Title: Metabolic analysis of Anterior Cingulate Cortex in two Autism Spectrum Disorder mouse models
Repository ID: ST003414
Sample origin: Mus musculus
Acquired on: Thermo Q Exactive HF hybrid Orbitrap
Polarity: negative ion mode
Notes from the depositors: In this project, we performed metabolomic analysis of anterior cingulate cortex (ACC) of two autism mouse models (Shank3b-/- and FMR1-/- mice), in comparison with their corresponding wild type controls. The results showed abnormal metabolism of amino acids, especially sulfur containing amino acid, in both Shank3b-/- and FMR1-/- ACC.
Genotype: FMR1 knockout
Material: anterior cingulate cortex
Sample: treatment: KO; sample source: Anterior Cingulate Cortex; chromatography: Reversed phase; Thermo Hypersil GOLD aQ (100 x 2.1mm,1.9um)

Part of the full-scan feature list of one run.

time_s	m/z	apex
150	220.9607	5.1e5
150	211.9198	4.2e5
150	235.9085	2.9e5
150	234.9110	1.8e5
150	234.9900	1.5e5
151	237.9731	2.2e5
151	235.9122	2.1e5
151	234.9147	1.4e5
151	176.9506	2.4e5
151	442.0534	1.4e5
152	235.0380	1.5e5
152	285.8885	1.7e5
153	221.9586	1.1e6
153	176.9708	2.0e5
153	235.9122	2.2e5
153	410.9388	2.8e5
153	116.9228	2.7e5
153	219.1072	2.3e5
153	116.9520	2.2e5
154	116.9071	1.9e5
155	275.0214	1.2e5
155	318.0294	1.5e5
156	448.9013	2.5e5
156	174.9551	6.0e5
158	166.0514	3.6e5
158	116.9068	2.1e5
158	238.9694	9.0e5
158	191.9843	7.9e5
158	411.9366	4.6e5
158	356.9077	2.8e5
158	449.8991	1.3e5
158	236.0432	1.9e5
159	235.9058	2.1e5
159	116.9510	2.0e5
159	234.9083	1.4e5
159	116.9053	2.1e5
159	412.9341	3.3e5
160	235.9116	2.4e5
160	234.9142	1.4e5
161	116.9068	2.1e5
161	447.9035	2.6e5
162	269.2492	2.5e5
162	476.0944	4.6e5
164	116.9056	2.1e5
164	116.9229	2.6e5
165	236.0401	2.8e5
165	234.9080	1.2e5
166	235.9112	2.4e5
166	116.9071	1.8e5
167	235.9853	2.2e5
167	116.9510	2.1e5
167	234.9876	1.6e5
167	234.9088	1.4e5
171	236.0367	2.3e5
171	235.0385	1.5e5
171	271.9410	9.4e5
172	116.9521	2.0e5
173	236.0354	1.7e5
173	235.9104	2.6e5
173	116.9067	2.1e5
174	234.9139	1.5e5
176	235.0419	1.7e5
177	236.0403	2.7e5
178	235.9056	2.2e5
178	234.9081	1.3e5
179	535.0855	1.4e5
179	116.9055	2.4e5
180	267.1476	1.4e5
180	236.0432	1.8e5
180	235.0448	1.2e5
181	241.2178	1.4e5
181	266.9990	3.9e5
182	116.9507	2.2e5
182	236.0369	2.1e5
182	235.0382	1.3e5
183	116.9312	2.7e5
183	266.9904	3.0e5
183	267.1589	1.8e5
184	267.1456	1.6e5
185	116.9215	4.0e5
185	234.9117	1.6e5
185	116.9066	2.8e5
185	235.9091	2.6e5
186	267.1006	1.2e5
187	267.1492	4.7e5
187	116.9508	2.3e5
187	236.0366	2.2e5
187	116.9325	2.0e5
187	196.9028	1.6e5
187	235.0384	1.4e5
187	234.9889	1.3e5
187	116.9049	2.2e5
187	235.9879	2.0e5
187	235.9054	1.9e5
187	234.9898	1.4e5
188	266.9991	4.8e5
188	235.9118	2.1e5
189	116.9215	4.5e5
189	101.0611	5.0e5
189	235.9088	2.5e5
